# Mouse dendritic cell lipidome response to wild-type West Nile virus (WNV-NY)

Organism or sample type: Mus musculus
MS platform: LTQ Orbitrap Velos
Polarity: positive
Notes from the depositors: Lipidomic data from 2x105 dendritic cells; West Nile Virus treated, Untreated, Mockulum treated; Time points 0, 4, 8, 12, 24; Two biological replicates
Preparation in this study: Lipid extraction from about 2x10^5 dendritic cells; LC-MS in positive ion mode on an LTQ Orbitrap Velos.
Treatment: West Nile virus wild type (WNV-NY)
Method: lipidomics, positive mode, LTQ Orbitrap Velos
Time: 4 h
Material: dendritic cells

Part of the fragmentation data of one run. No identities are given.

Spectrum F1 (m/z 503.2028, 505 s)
105.8560=40  108.0454=282  129.1032=58  163.0531=344  181.1557=47  191.8250=52  313.1311=46  315.0424=365  319.2215=44  372.7914=59  391.0749=123  401.2448=70  422.4405=53  438.2428=50  447.1377=1000  485.3167=105

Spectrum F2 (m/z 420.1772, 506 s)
146.1517=34  149.0222=38  152.1050=59  163.1882=47  219.0360=54  288.1715=136  290.1591=42  303.2376=34  305.1478=44  313.0541=362  331.9128=45  343.0256=425  348.2914=64  357.3015=68  367.4080=37  375.1622=46  385.3013=76  398.2678=52  402.2833=695  403.1837=1000  405.7259=36  411.3567=46  412.2130=82

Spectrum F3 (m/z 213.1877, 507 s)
99.1174=30  110.9421=50  129.0812=46  145.1459=41  163.1639=170  167.1384=70  169.1645=46  177.2053=112  195.1455=1000  196.2419=80

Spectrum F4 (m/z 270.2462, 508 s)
95.0866=386  97.1023=567  99.0815=618  109.1024=461  111.1180=443  119.0872=126  121.1023=478  123.1182=318  125.1339=146  133.1030=177  135.1186=231  137.1340=295  139.1138=250  147.1187=153  151.1138=115  151.1500=220  153.1289=170  161.1345=234  165.1292=209  179.1451=225  207.2131=201  217.1974=959  225.2235=864  229.9274=190  235.2079=843  252.2340=281  253.2188=950  270.2433=1000

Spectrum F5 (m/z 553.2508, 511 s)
161.0359=32  197.1018=36  227.1974=36  251.3068=35  255.1409=61  291.2436=50  325.2025=42  341.2999=119  378.2565=42  381.1169=200  383.2491=94  405.3657=35  411.1515=97  412.1160=32  414.1786=105  424.1273=36  434.3029=115  482.0748=33  491.2785=193  495.2615=1000  503.5331=37  509.0671=237  510.5466=35  511.3550=55  526.5374=43  535.3497=375  536.2354=200

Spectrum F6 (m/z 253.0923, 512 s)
98.9979=110  137.1625=95  147.1800=33  151.1387=224  153.0726=62  167.0729=34  169.1196=96  175.0160=546  176.9916=601  179.1115=83  193.0227=170  195.0529=173  197.0053=161  207.2310=154  211.0904=508  217.2343=269  221.2050=263  225.2002=73  235.1474=1000  236.1256=82  243.8119=61

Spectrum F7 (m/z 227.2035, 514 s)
111.1123=73  143.0483=50  149.1320=42  153.1911=76  157.1364=61  169.1323=57  171.1104=89  181.1649=45  185.0183=100  191.1281=268  195.1873=730  199.0992=34  209.1592=1000

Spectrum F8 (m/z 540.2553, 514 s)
101.0607=141  127.0163=164  179.0475=78  181.0278=350  195.0419=91  201.1012=99  209.0598=53  212.0634=59  227.0517=60  257.3246=54  257.8046=54  283.1113=156  313.1230=500  369.1865=691  439.1320=1000  495.1948=892  513.1517=60

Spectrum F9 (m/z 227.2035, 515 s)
111.1308=31  113.0707=48  125.0528=69  145.1859=68  153.0274=40  157.1581=102  163.1610=35  167.1458=54  169.1259=56  171.1241=148  177.1728=126  181.2059=102  185.2177=105  195.1446=1000  196.0946=36  209.1803=914  209.9682=84

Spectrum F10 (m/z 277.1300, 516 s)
121.0616=69  127.1103=52  137.0532=44  139.0585=56  147.0999=47  149.0149=41  151.0661=192  153.0501=44  163.0215=99  165.1635=217  177.1300=75  179.0565=79  181.0855=58  203.1446=513  205.1064=43  207.1063=62  217.0228=66  218.2010=74  221.2003=178  231.2823=190  235.1250=147  241.2853=271  242.2833=42  245.2114=59  249.0186=228  259.1572=1000  260.1699=111  269.1320=83

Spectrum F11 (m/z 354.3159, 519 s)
103.0428=1000  175.1274=477  211.1332=34  267.0493=231  298.0848=49  308.2249=71  309.2328=77  313.0735=37  319.2134=77  321.2338=35  322.3745=33  325.0348=85  336.1502=174  337.2386=378

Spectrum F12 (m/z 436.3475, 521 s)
121.1035=31  186.1746=35  236.1093=30  246.2017=39  251.1328=51  323.0063=129  324.0050=95  324.9901=108  380.2537=85  391.3753=1000  400.3386=55  404.3966=44  405.2850=49  408.2922=36  409.0584=38  418.2971=268  419.2373=236  420.3042=64  421.7973=54  427.1881=115  428.3474=160

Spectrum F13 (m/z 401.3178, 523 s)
169.8028=173  171.1198=117  185.0792=85  197.1110=262  201.0849=181  214.0250=206  227.1395=140  233.0701=146  234.2109=247  272.2742=162  288.2935=212  289.3160=193  301.3756=150  303.3569=102  312.2774=140  314.3416=237  327.1286=78  340.3117=104  342.2305=98  343.3553=216  345.2277=100  356.9258=74  363.2522=76  370.8007=289  383.3489=1000  384.1784=99  388.2085=97  392.2762=458

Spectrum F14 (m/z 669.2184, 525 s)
159.0305=255  312.3419=351  317.1819=531  351.3135=338  352.2471=403  395.3890=217  416.0869=147  419.2737=117  465.9967=818  490.3737=145  522.0447=314  537.8510=370  564.3746=143  575.8016=363  581.5211=417  584.4137=182  588.4454=405  591.1248=701  618.8441=154  623.4816=181  624.3299=306  625.5513=579  634.6597=162  647.2121=414  647.8424=157  650.3618=314  651.6463=1000  660.6316=515

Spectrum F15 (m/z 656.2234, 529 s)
347.2399=34  385.2828=55  406.0972=54  433.3643=72  435.4367=79  453.4185=75  460.8824=62  465.1234=47  483.5728=36  498.4304=43  505.5220=69  513.3638=44  526.2051=36  565.4559=49  567.6106=54  571.0372=73  572.2662=57  592.5663=61  599.4448=172  600.2255=176  601.3292=39  611.2717=1000  619.1154=68  621.4111=97  623.2707=34  637.8660=297  638.6848=87  647.7720=139

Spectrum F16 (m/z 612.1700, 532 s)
147.1183=227  148.1216=134  163.0171=136  164.0202=38  239.0493=78  240.0523=44  260.9948=94  295.1122=35  296.1156=37  392.9937=103  393.9977=47  423.0045=1000  424.0081=638  500.0415=53  526.0925=36  555.0997=131  556.1033=454  612.1663=481

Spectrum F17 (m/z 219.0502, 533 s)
76.9870=45  83.0707=36  95.0918=35  109.1125=54  140.9386=1000  145.0643=151  149.0623=115  159.0613=66  162.9738=64  163.8033=63  173.1293=34  175.2148=42  201.0874=210

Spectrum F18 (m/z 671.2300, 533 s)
423.0049=105  499.0409=32  555.1001=578  611.1632=1000  612.1711=41

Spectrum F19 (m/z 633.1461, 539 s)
331.2867=86  371.2970=142  374.3452=139  411.7931=111  423.1175=133  438.9456=80  445.2054=108  501.4875=87  518.6702=1000  529.3064=75  538.1655=107  539.5112=107  544.4072=125  547.0460=387  556.7363=78  570.9109=105  572.1483=78  575.4531=152  577.2607=141  582.2208=314  586.4608=99  587.4103=105  589.9390=96  597.9052=82  601.2113=83  611.1885=90  615.2267=999  616.3884=262

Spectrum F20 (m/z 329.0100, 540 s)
98.9854=1000  174.9940=256  176.9911=133  187.1139=47  253.0004=35  268.2663=70

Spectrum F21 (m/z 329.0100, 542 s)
175.0028=123  177.0008=46  187.0661=52  250.9475=568  252.9399=1000  269.3140=39  311.1837=66

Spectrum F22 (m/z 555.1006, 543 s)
239.0652=54  423.0410=83  490.1371=41  499.0295=1000  500.0794=65  525.1931=100  528.3359=43  537.3542=149  538.4371=56

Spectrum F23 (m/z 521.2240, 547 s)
154.0947=58  251.1597=51  283.2027=165  293.2558=349  302.7533=117  363.2653=59  369.3596=112  373.2560=84  391.3535=99  400.7602=75  418.2488=109  420.4390=47  433.1930=53  463.6615=93  465.1584=302  467.7085=167  473.2678=104  484.5315=86  489.4108=96  490.1823=173  497.8027=150  502.5208=84  503.4833=1000  504.3135=563  505.1473=103  506.0226=50  507.8692=132  512.2728=358

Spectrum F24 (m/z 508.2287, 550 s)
224.1332=31  232.2277=34  237.0940=39  285.1131=38  445.4972=61  453.4770=59  463.1907=1000  464.1198=73  478.0547=51  489.4954=32  490.4337=192  491.3829=134  497.1953=83  499.0745=63  499.9105=43

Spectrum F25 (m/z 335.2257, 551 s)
202.9293=70  335.2238=1000

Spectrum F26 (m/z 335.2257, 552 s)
113.0911=47  178.0935=50  197.0871=41  203.1833=45  205.1599=234  223.1369=417  232.9820=148  234.8938=125  243.2665=45  250.9194=33  256.9425=46  259.0459=49  261.1815=66  263.3102=94  271.1084=50  278.2578=108  279.0912=60  286.2017=57  290.0529=131  293.2632=106  298.2651=86  301.3464=155  303.3078=154  317.2350=1000  318.1659=267  327.3205=59

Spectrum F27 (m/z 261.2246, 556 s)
121.1149=48  135.0853=91  145.1479=43  147.0810=68  149.1237=148  153.1794=34  159.0398=43  161.1313=64  163.1423=182  173.1199=74  177.1757=66  187.1176=60  201.2010=38  233.1584=54  243.1713=1000

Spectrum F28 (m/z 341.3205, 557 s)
85.0740=53  111.1298=73  177.0026=59  185.0561=122  191.2214=81  198.9832=61  217.0940=63  221.1965=66  223.1753=62  229.0743=91  249.1848=61  261.2265=100  265.3264=112  267.2240=106  273.1794=113  277.1776=135  278.2939=733  279.2782=82  281.0954=54  285.1032=135  295.1660=122  296.3155=143  297.2813=110  299.1100=77  309.2861=91  323.3611=1000  325.1509=328  332.1583=62

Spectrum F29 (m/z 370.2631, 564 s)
92.0906=41  116.9691=259  138.9939=169  172.0931=37  195.0379=1000  223.1716=39  237.1143=503  269.1403=243  293.1777=360  295.1362=54  311.0032=53  325.2030=104  327.0785=72  328.0845=851  329.0124=72  361.9676=82

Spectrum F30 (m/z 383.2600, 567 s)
99.0822=108  109.1317=64  145.1618=87  180.0948=92  195.1067=102  223.1430=41  235.1461=59  261.2313=47  276.0685=50  278.2868=1000  285.2935=68  307.1855=53  308.2487=56  310.1630=48  323.1995=144  324.2739=68  325.2153=150  327.1420=145  337.0449=79  347.1534=58  351.3007=92  355.1899=84  356.0676=85  365.3468=778  366.2901=300  366.9721=58  373.7428=113  375.8744=56
